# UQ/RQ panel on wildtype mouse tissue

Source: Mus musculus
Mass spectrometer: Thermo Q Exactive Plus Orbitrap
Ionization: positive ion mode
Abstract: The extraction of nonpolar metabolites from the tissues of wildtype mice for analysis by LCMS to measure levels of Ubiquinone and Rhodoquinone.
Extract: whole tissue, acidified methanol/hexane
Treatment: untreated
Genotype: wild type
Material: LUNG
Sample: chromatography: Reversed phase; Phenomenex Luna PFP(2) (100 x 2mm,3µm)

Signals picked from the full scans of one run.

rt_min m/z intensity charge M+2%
5.91 644.507 2.7e4 - -
5.92 683.383 6.1e4 - -
5.92 949.645 5.3e4 1 -
5.92 993.673 4.6e4 - -
5.92 616.592 3.9e4 - -
5.92 873.751 3.5e4 - -
5.92 853.724 3.5e4 1 -
5.92 856.651 3.3e4 - -
5.92 633.446 3.3e4 - -
5.92 626.596 3.1e4 - -
5.92 688.521 3.0e4 - -
5.92 930.724 2.9e4 - -
5.92 818.725 2.9e4 - -
5.94 841.692 6.8e4 1 -
5.94 619.426 6.6e4 - -
5.94 858.665 5.9e4 1 -
5.94 779.152 5.9e4 1 69
5.94 923.620 5.6e4 1 -
5.94 677.472 5.3e4 - -
5.94 787.617 5.1e4 - -
5.94 758.464 4.4e4 - -
5.94 864.620 4.3e4 - -
5.94 946.718 4.0e4 - -
5.94 995.682 4.0e4 - -
5.94 770.622 3.9e4 - -
5.94 627.401 3.3e4 - -
5.94 612.357 3.2e4 - -
5.94 789.519 3.1e4 - -
5.94 671.454 3.1e4 - -
5.94 744.437 2.7e4 - -
5.94 750.516 2.6e4 - -
5.94 776.430 2.5e4 - -
5.94 977.686 2.5e4 - -
5.95 905.659 6.0e4 1 -
5.95 801.456 5.5e4 - -
5.95 727.410 5.1e4 - -
5.95 889.680 5.0e4 - -
5.95 796.516 4.8e4 - -
5.95 942.735 4.6e4 - -
5.95 637.396 4.3e4 - -
5.95 955.743 3.9e4 - -
5.95 723.468 3.5e4 - -
5.95 602.603 3.1e4 - -
5.95 737.470 2.9e4 - -
5.95 795.509 2.8e4 - -
5.95 888.745 2.8e4 - -
5.95 661.448 2.7e4 - -
5.95 761.605 2.5e4 - -
5.95 833.438 2.4e4 - -
5.95 845.495 2.4e4 - -
5.95 807.536 2.4e4 - -
5.95 672.519 2.3e4 - -
5.95 862.618 2.3e4 - -
5.95 653.384 2.3e4 - -
5.95 763.503 2.3e4 - -
5.97 796.539 3.9e4 - -
5.97 955.729 3.9e4 1 -
5.97 930.703 3.4e4 - -
5.97 800.570 3.3e4 - -
5.97 853.574 2.5e4 - -
5.98 771.627 3.9e4 1 -
5.98 855.647 3.7e4 - -
5.98 829.625 3.0e4 1 -
5.98 962.715 2.4e4 - -
5.99 840.687 4.4e4 - -
6.00 775.435 6.5e4 - -
6.00 920.697 6.1e4 - -
6.00 946.709 3.6e4 - -
6.00 623.376 2.9e4 - -
6.00 846.622 2.4e4 - -
6.01 707.474 4.0e4 - -
6.02 827.604 2.9e4 - -
6.02 977.699 2.6e4 - -
6.02 705.500 2.6e4 - -
6.03 761.597 2.8e4 - -
6.04 673.491 3.4e4 - -
6.04 809.535 2.4e4 - -
6.05 876.705 3.4e4 - -
6.06 892.813 3.9e4 - -
6.06 667.408 2.7e4 - -
6.09 688.514 2.3e4 - -
6.11 758.594 2.5e4 - -
6.12 906.665 3.6e4 - -
6.12 916.712 3.4e4 - -
6.12 854.701 2.4e4 - -
6.13 899.755 4.5e4 - -
6.13 858.649 3.9e4 - -
6.13 688.388 2.7e4 - -
6.13 700.405 2.3e4 - -
6.14 750.522 2.4e4 - -
6.15 880.613 3.9e4 - -
6.15 827.628 3.4e4 - -
6.15 965.653 2.5e4 - -
6.15 851.573 2.4e4 - -
6.16 948.819 5.1e4 - -
6.16 949.802 3.3e4 1 -
6.17 666.605 4.2e4 1 -
6.18 709.505 6.5e4 - -
6.18 905.655 5.9e4 - -
6.18 855.641 3.7e4 - -
